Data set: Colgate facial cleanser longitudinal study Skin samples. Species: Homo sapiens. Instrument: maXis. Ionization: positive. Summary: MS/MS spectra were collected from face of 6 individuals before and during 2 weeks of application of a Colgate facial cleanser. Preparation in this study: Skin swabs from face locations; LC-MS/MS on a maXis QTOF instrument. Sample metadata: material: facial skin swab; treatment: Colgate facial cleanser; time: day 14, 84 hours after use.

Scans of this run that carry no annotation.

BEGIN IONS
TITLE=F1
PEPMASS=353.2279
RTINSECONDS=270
99.0695 17
163.1027 17
179.0029 11
182.1110 22
189.0970 11
211.0962 20
235.1275 20
237.1039 10
244.9875 7
252.1869 6
292.1388 12
293.1686 8
293.2352 9
294.1802 13
295.1393 11
303.1856 14
313.1434 12
329.1966 7
335.2721 15
351.1760 11
351.2139 100
353.2296 83
END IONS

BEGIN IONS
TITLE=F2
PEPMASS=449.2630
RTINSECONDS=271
115.0734 7
127.0782 10
139.1108 7
203.1257 10
213.0870 8
223.0975 8
225.1133 8
227.1236 9
231.2132 11
249.0958 8
327.1512 9
330.0958 10
333.1971 8
335.2585 10
359.0976 8
393.2305 10
401.1252 7
406.9350 8
429.2490 16
430.2494 15
447.2411 15
449.2598 100
END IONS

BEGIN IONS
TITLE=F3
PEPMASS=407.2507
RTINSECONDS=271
87.0435 8
91.0508 8
101.0548 8
123.1218 11
139.0514 29
142.1343 6
189.0856 5
242.1809 5
263.1609 6
264.1238 7
275.1955 8
287.1161 6
290.0794 6
313.2042 7
317.2032 6
318.2027 9
351.2538 9
371.2483 7
388.2889 4
390.2525 6
391.2570 9
407.2531 100
END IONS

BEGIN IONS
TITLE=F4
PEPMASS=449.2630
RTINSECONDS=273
120.0855 6
123.0439 5
123.0796 6
125.0967 17
132.0989 7
137.0989 6
139.0509 16
187.1509 6
211.1391 8
235.1270 8
262.1479 6
297.2086 7
318.2463 6
329.1894 6
334.1093 8
369.0679 6
381.1433 6
384.3011 8
430.2998 9
431.2427 6
447.2724 6
449.2652 100
END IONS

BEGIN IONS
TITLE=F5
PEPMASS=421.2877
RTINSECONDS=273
149.1034 7
167.1084 5
190.1597 6
193.0866 5
193.1172 4
243.1062 5
245.8831 6
254.1396 7
277.2105 6
281.1397 4
295.0949 5
303.1623 6
324.1851 4
327.2111 7
342.0942 7
349.2027 5
367.1730 4
401.3310 5
403.3077 6
419.2399 9
419.2753 9
421.2892 100
END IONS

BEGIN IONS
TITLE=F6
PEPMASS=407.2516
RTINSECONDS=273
140.0376 4
158.0867 13
175.0711 10
177.0879 4
225.1456 9
227.1387 7
231.1319 8
243.0647 7
262.2069 11
265.1428 15
310.2082 9
327.2290 12
333.2007 5
335.0321 9
345.2003 8
371.1227 9
371.1831 12
389.1465 9
391.2516 16
405.2233 8
405.2560 10
407.2533 100
END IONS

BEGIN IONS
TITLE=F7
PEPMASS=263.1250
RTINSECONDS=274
111.0443 18
167.0682 10
207.0930 10
222.8465 7
233.0628 5
257.1003 5
261.1110 24
263.1280 100
END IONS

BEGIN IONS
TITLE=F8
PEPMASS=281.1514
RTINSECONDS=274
95.0839 58
111.0430 82
117.0720 81
123.0748 57
125.1372 66
147.0778 34
156.1096 48
183.0732 43
187.0799 12
187.1115 88
211.0734 100
213.0914 74
237.1526 46
241.2346 83
247.1176 71
257.0207 56
265.1426 52
265.2543 82
279.1938 67
279.2281 42
END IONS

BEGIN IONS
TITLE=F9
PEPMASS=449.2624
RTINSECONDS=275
87.0443 45
137.0644 91
151.0758 69
161.0491 44
165.0463 61
174.9453 47
183.1005 39
199.0943 49
221.1066 46
237.1161 62
245.1599 32
253.1412 62
271.1148 39
289.1421 51
305.2442 38
393.0772 37
411.2370 72
431.2446 49
431.3099 35
433.2672 88
447.2370 100
447.3078 38
END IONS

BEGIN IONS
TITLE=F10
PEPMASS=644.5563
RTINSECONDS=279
129.0945 9
183.1036 7
215.1264 6
240.2319 100
241.2379 28
262.2174 10
302.2654 9
303.2689 9
311.2307 7
314.2652 9
343.2964 93
344.2958 17
345.3203 5
365.2766 17
371.2315 7
383.2032 6
406.3047 6
427.2486 6
443.2038 6
457.2762 6
492.2442 8
583.4165 6
END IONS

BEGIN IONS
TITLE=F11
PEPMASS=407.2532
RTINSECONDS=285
93.0431 5
123.0412 8
123.0837 7
139.0500 6
153.0980 6
181.1159 5
182.1057 4
197.0740 4
232.1483 5
259.1478 3
281.1254 3
299.1918 6
305.1693 3
319.1592 5
339.2186 11
345.2047 4
360.3087 5
362.2473 4
363.2884 5
390.1222 4
390.2260 5
407.2559 100
END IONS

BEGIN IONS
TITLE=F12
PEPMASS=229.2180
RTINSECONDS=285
109.9917 20
111.0831 27
159.0758 28
187.9500 13
195.0315 11
210.1944 14
229.2165 100
END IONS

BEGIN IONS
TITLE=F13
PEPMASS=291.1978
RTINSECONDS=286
107.0707 19
121.0968 16
127.1139 29
166.0822 17
190.9512 13
207.1282 9
226.9477 10
268.1173 13
273.1903 100
274.1920 31
275.1846 20
291.2014 63
END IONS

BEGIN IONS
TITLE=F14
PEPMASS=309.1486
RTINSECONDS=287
107.0469 5
117.0925 5
139.0396 7
143.0441 5
161.0603 19
162.0670 9
173.0573 6
177.0851 9
207.0810 6
220.1271 5
229.0790 7
238.2176 5
249.1257 8
249.1779 6
251.2341 5
255.0969 10
259.1074 5
269.2479 5
277.1204 5
307.1434 6
307.1695 8
309.1516 100
END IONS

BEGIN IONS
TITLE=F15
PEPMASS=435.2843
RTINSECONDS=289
156.0747 7
183.1051 16
200.1502 7
206.2023 8
207.1172 13
251.1659 6
268.1697 10
295.1929 8
295.2191 8
317.1754 8
351.1778 13
355.1077 10
355.2490 9
369.1644 7
375.3117 11
397.1505 12
398.3042 8
412.1064 8
415.2245 7
417.2576 13
418.3142 10
435.2848 100
END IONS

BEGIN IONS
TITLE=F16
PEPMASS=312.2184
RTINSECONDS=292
81.0694 62
96.0529 44
107.0395 44
111.0817 37
135.1133 32
175.1413 34
179.1024 34
180.1074 100
189.1123 37
195.1312 48
231.2075 16
233.1856 53
241.1784 27
272.2829 23
275.1969 56
277.2147 32
280.2653 29
293.2075 97
294.2174 28
295.2311 74
299.0908 27
306.1427 32
END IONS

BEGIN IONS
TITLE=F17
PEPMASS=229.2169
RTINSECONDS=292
145.1229 17
229.2155 100
END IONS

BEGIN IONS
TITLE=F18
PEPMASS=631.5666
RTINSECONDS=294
250.2510 4
280.2633 23
281.2650 5
298.2735 8
316.2837 100
317.2866 22
END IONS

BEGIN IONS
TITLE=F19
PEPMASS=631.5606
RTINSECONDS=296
99.0464 9
277.0967 10
278.2428 14
280.2617 26
282.1367 7
298.2728 24
306.9244 10
309.1645 7
313.2203 7
316.2854 100
317.2882 19
337.1986 10
338.1554 7
338.2675 18
339.2709 12
341.1314 8
359.2195 7
383.2946 7
422.1917 8
491.0574 8
551.3883 11
629.3188 9
END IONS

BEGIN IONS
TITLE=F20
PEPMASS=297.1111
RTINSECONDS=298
97.1007 21
142.0970 9
182.1627 15
231.1392 7
237.2204 20
239.2353 25
251.1195 4
251.1993 12
254.2472 7
257.2541 13
277.2155 15
278.2278 16
279.1863 18
280.2370 17
280.2609 10
282.1080 7
295.2234 13
297.1122 100
END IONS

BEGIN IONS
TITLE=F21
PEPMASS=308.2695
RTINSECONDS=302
95.0563 62
112.0892 43
133.0987 32
135.1216 100
165.0885 73
181.1611 45
233.2241 49
242.0717 38
248.1023 95
END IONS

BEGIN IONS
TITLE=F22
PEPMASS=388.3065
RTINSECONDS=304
160.0981 10
171.1330 8
191.0552 10
194.0810 14
207.1300 3
263.2323 13
303.1633 7
304.2050 12
305.1309 20
310.3133 12
327.2056 10
347.2191 8
385.9740 9
386.2050 10
386.2755 9
386.4332 7
388.3076 100
END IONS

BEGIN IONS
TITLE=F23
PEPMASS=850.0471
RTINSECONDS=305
228.9150 5
240.1252 5
249.9002 5
269.9339 5
295.0724 5
299.1177 5
318.9229 5
451.9659 5
483.2003 5
543.9686 4
563.9617 9
579.2386 4
584.9601 5
655.9851 6
675.9874 8
678.3678 5
693.9830 7
695.9766 5
803.5547 5
808.0087 100
809.0051 11
850.0412 32
END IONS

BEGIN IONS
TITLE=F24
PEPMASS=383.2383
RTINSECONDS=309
105.0658 4
159.0713 3
193.0803 3
196.1342 3
214.1352 2
227.1322 2
231.2513 3
245.0511 2
309.1292 3
310.2231 2
321.2153 2
325.1747 2
327.1662 3
335.2263 2
340.3201 2
342.1138 3
347.2236 3
364.2691 2
381.1111 3
381.2074 2
381.2636 32
383.2387 100
END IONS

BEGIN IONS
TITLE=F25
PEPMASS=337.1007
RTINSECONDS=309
89.0232 11
177.0733 8
177.0909 10
208.1775 5
209.1141 8
216.0421 13
227.0690 7
234.1601 11
276.1124 3
293.2087 3
295.1230 6
295.1887 6
301.1781 7
319.2820 3
321.2423 7
335.2173 40
337.1006 100
END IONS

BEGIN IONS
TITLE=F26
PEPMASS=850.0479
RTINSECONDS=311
245.9320 11
247.1073 5
247.9322 8
248.9052 6
255.0925 6
258.9650 5
274.9807 7
277.9342 5
299.9340 7
317.9348 5
359.9476 7
437.1833 6
439.2195 5
451.9273 5
543.9606 15
655.9675 5
675.9711 20
696.0070 5
807.9958 100
809.0108 19
809.0712 8
850.0468 32
END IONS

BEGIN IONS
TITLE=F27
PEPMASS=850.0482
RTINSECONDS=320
248.9206 4
299.9179 5
319.9419 5
411.9420 4
523.9290 4
655.9576 4
675.9788 17
808.0054 100
809.0038 12
850.0605 30
END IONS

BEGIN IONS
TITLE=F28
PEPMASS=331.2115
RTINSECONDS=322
97.0661 8
104.0683 27
131.1265 5
140.1097 4
143.0711 8
161.1376 5
193.1247 5
255.1618 7
268.2628 100
269.1708 6
269.2665 22
285.1611 4
295.1771 5
313.2115 8
329.3160 76
END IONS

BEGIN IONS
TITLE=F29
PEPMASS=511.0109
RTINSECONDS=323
99.0411 6
178.0629 8
183.0961 7
193.1198 8
198.1831 6
206.9805 100
207.9887 7
224.9873 7
229.1202 19
282.2017 6
282.9912 27
321.1468 7
358.9970 18
360.0017 7
360.9964 9
372.0782 8
409.3104 6
435.0059 34
437.0033 21
473.3438 8
508.3552 8
511.0172 21
END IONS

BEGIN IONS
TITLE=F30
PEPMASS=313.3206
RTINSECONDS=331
112.0740 6
123.0807 6
127.1110 11
149.0553 14
160.1221 5
169.0654 17
170.1205 5
189.1068 5
227.0697 23
228.0709 5
238.1965 5
245.0969 6
268.1031 6
268.2622 71
269.2649 8
270.2726 4
294.2133 9
294.2834 6
295.2238 5
296.2960 6
299.0572 5
313.3174 100
END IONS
